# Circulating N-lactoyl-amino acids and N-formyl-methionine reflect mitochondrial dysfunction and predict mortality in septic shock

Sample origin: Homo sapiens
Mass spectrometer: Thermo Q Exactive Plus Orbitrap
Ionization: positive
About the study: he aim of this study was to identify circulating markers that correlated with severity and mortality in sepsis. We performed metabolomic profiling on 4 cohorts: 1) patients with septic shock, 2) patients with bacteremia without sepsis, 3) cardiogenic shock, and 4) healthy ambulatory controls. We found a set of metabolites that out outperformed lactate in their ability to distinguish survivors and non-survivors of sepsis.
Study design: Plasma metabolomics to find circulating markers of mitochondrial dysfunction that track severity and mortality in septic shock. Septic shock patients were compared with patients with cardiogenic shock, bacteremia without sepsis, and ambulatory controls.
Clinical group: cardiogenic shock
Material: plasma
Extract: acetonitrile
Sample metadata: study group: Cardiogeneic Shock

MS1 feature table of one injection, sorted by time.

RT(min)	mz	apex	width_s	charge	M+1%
4.52	165.058	1.8e5	6	-	-
4.52	415.114	1.3e5	7	-	-
4.52	299.067	1.1e5	6	-	-
4.52	279.031	9.2e4	6	-	-
4.52	190.045	8.7e4	5	-	-
4.52	321.976	7.8e4	6	-	-
4.52	93.045	7.7e4	5	-	-
4.52	321.078	7.6e4	5	-	-
4.52	95.060	7.0e4	6	-	-
4.52	127.087	6.7e4	6	-	-
4.52	317.084	6.7e4	5	-	-
4.52	327.983	6.4e4	6	-	-
4.52	136.048	6.4e4	10	-	-
4.52	144.928	5.6e4	6	-	-
4.54	132.066	1.2e6	4	-	-
4.54	162.014	1.1e6	6	-	-
4.54	154.047	7.5e5	6	-	-
4.54	215.064	5.2e5	5	-	-
4.54	204.044	3.4e5	7	-	-
4.54	200.139	3.1e5	5	-	-
4.54	359.124	2.5e5	8	-	-
4.54	184.037	2.0e5	5	-	-
4.54	430.161	1.8e5	22	1	16
4.54	120.102	1.7e5	6	-	-
4.54	398.254	1.7e5	6	-	-
4.54	126.055	1.3e5	12	-	-
4.54	231.038	1.1e5	5	-	-
4.54	225.085	9.8e4	5	-	-
4.54	288.087	9.3e4	6	-	-
4.54	203.103	9.2e4	6	-	-
4.54	76.039	8.9e4	5	-	-
4.54	291.105	7.9e4	6	-	-
4.54	255.074	7.8e4	5	-	-
4.54	72.044	7.0e4	11	-	-
4.54	214.089	6.6e4	24	-	-
4.54	224.095	6.1e4	24	-	-
4.56	217.118	1.0e6	6	1	19
4.56	85.028	9.8e5	5	-	-
4.56	122.081	8.8e5	8	-	-
4.56	222.097	8.4e5	10	-	-
4.56	239.100	7.9e5	6	-	-
4.56	157.061	7.1e5	5	-	-
4.56	194.022	5.7e5	7	-	-
4.56	240.121	5.2e5	6	-	-
4.56	148.043	3.4e5	5	-	-
4.56	151.058	2.9e5	5	-	-
4.56	175.071	2.4e5	6	-	-
4.56	87.026	2.2e5	5	-	-
4.56	159.065	2.1e5	6	-	-
4.56	243.139	2.0e5	5	-	-
4.56	265.091	1.9e5	5	-	-
4.56	102.037	1.9e5	5	-	-
4.56	189.123	1.1e5	4	-	-
4.56	199.108	8.0e4	5	-	-
4.56	501.199	7.9e4	10	-	-
4.56	606.328	7.4e4	8	-	-
4.56	112.076	7.1e4	16	-	-
4.56	74.024	6.6e4	11	-	-
4.58	262.038	1.0e6	10	-	-
4.58	224.113	7.8e5	5	-	-
4.58	263.053	6.5e5	4	-	-
4.58	165.013	5.9e5	5	-	-
4.58	228.117	4.7e5	4	-	-
4.58	306.002	4.5e5	8	-	-
4.58	195.113	3.6e5	5	-	-
4.58	302.196	3.4e5	5	-	-
4.58	433.071	2.3e5	5	-	-
4.58	203.053	1.9e5	5	-	-
4.58	408.098	1.7e5	6	-	-
4.60	361.233	9.6e5	5	1	15
4.60	350.121	2.9e5	5	-	-
4.60	284.020	2.0e5	7	-	-
4.60	356.141	1.8e5	5	-	-
4.62	144.159	1.3e6	5	-	-
4.62	156.042	5.5e5	11	-	-
4.62	128.953	3.9e5	6	-	-
4.62	118.129	2.5e5	11	-	-
4.64	275.196	1.1e6	6	-	-
4.64	325.152	1.0e6	6	-	-
4.64	257.147	1.0e6	8	-	-
4.64	260.149	7.0e5	7	-	-
4.64	143.163	3.8e5	8	-	-
4.64	299.136	3.4e5	5	-	-
4.65	404.275	1.4e6	5	1	22
4.65	71.798	4.9e5	6	-	-
4.65	119.083	4.8e5	11	-	-
4.65	390.296	4.3e5	5	-	-
4.65	262.178	3.8e5	6	-	-
4.65	334.159	3.4e5	7	-	-
4.65	328.139	3.3e5	9	-	-
4.65	119.093	2.5e5	12	-	-
4.67	70.065	2.3e5	8	-	-
4.67	248.199	2.2e5	11	-	-
4.69	144.046	1.4e6	8	-	-
4.69	343.222	4.7e5	7	-	-
4.69	201.984	4.1e5	5	-	-
4.69	82.065	3.5e5	7	-	-
4.69	222.189	2.8e5	12	-	-
4.69	71.073	2.6e5	9	-	-
4.71	156.077	1.1e6	13	-	-
4.71	147.110	2.2e5	8	-	-
4.73	293.056	1.2e6	6	-	-
4.73	271.075	8.7e5	11	-	-
4.73	178.086	8.4e5	5	-	-
4.73	228.010	7.2e5	6	-	-
4.73	375.139	6.7e5	6	-	-
4.73	427.023	5.1e5	5	-	-
4.73	433.031	4.9e5	5	-	-
4.73	244.079	4.3e5	5	-	-
4.73	98.096	2.9e5	9	-	-
4.73	233.063	2.1e5	5	-	-
4.73	243.985	1.8e5	5	-	-
4.73	386.117	1.7e5	16	-	-
4.75	203.150	1.4e6	6	-	-
4.75	91.054	1.1e6	5	-	-
4.75	539.187	8.2e5	5	1	38
4.75	348.069	7.8e5	7	-	-
4.75	396.069	3.3e5	5	-	-
4.75	247.188	3.0e5	8	-	-
4.75	351.062	2.4e5	5	-	-
4.75	643.379	2.4e5	5	-	-
4.75	148.114	2.3e5	7	-	-
4.75	145.133	2.2e5	6	-	-
4.75	116.107	1.9e5	13	-	-
4.75	226.045	1.8e5	5	-	-
4.75	350.120	1.5e5	7	-	-
4.75	241.080	9.6e4	5	-	-
4.77	134.118	1.3e6	7	-	-
4.77	105.104	1.1e6	7	-	-
4.77	277.212	1.0e6	6	-	-
4.77	203.053	8.2e5	6	-	-
4.77	118.065	4.9e5	6	-	-
4.77	183.078	3.1e5	6	-	-
4.77	121.065	2.9e5	6	-	-
4.77	277.085	1.5e5	6	-	-
4.77	107.049	1.4e5	5	-	-
4.77	179.005	1.4e5	5	-	-
4.79	721.143	8.2e5	5	-	-
4.79	291.105	5.9e5	5	-	-
4.79	388.040	1.7e5	5	-	-
4.79	164.071	1.6e5	9	-	-
4.79	201.160	1.2e5	5	-	-
4.79	168.044	8.3e4	7	-	-
4.81	176.139	1.3e6	14	-	-
4.81	148.096	1.1e6	5	-	-
4.81	246.108	7.3e5	6	-	-
4.81	387.149	6.1e5	6	-	-
4.81	147.076	2.2e5	8	-	-
4.81	134.060	1.5e5	8	-	-
4.81	477.213	1.5e5	11	-	-
4.83	119.016	1.4e6	5	-	-
4.83	122.081	7.6e5	10	-	-
4.83	463.138	7.1e5	5	-	-
4.83	373.160	5.5e5	5	-	-
4.83	201.984	4.8e5	6	-	-
4.83	477.153	4.2e5	5	-	-
4.83	388.135	3.5e5	5	-	-
4.83	136.043	3.2e5	5	-	-
4.83	129.066	3.1e5	9	-	-
4.83	459.197	2.8e5	6	-	-
4.83	174.112	2.7e5	6	-	-
4.83	136.021	2.0e5	8	-	-
4.83	205.155	1.3e5	12	-	-
4.83	90.091	1.3e5	16	-	-
4.83	471.197	1.1e5	5	-	-
4.85	118.083	1.0e6	6	-	-
4.85	277.176	9.9e5	6	-	-
4.85	80.050	5.3e5	43	-	-
4.85	497.081	4.7e5	3	-	-
4.85	118.092	4.3e5	6	-	-
4.85	180.088	4.0e5	6	-	-
4.85	149.100	2.8e5	7	-	-
4.85	263.142	2.5e5	6	-	-
4.85	449.176	2.3e5	6	-	-
4.85	198.097	2.2e5	7	-	-
4.85	159.113	2.2e5	8	-	-
4.85	118.101	1.4e5	6	-	-
4.85	217.118	1.1e5	6	-	-
4.87	118.082	8.6e5	5	-	-
4.87	161.094	7.5e5	6	-	-
4.87	120.091	6.7e5	7	-	-
4.87	213.100	3.8e5	5	-	-
4.87	118.043	2.8e5	8	-	-
4.87	170.092	2.7e5	6	-	-
4.87	263.197	2.3e5	5	-	-
4.87	118.072	2.2e5	6	-	-
4.87	155.082	2.0e5	6	-	-
4.87	188.103	1.8e5	7	-	-
4.87	600.113	1.7e5	6	-	-
4.87	119.093	1.3e5	5	-	-
4.87	211.144	1.1e5	6	-	-
4.87	135.081	9.7e4	9	-	-
4.87	73.078	9.5e4	6	-	-
4.89	243.101	1.1e6	6	-	-
4.89	124.087	8.0e5	6	-	-
4.89	137.027	6.6e5	6	-	-
4.89	127.021	4.5e5	6	-	-
4.89	130.050	3.6e5	7	-	-
4.89	234.085	3.3e5	5	-	-
4.89	158.081	2.0e5	6	-	-
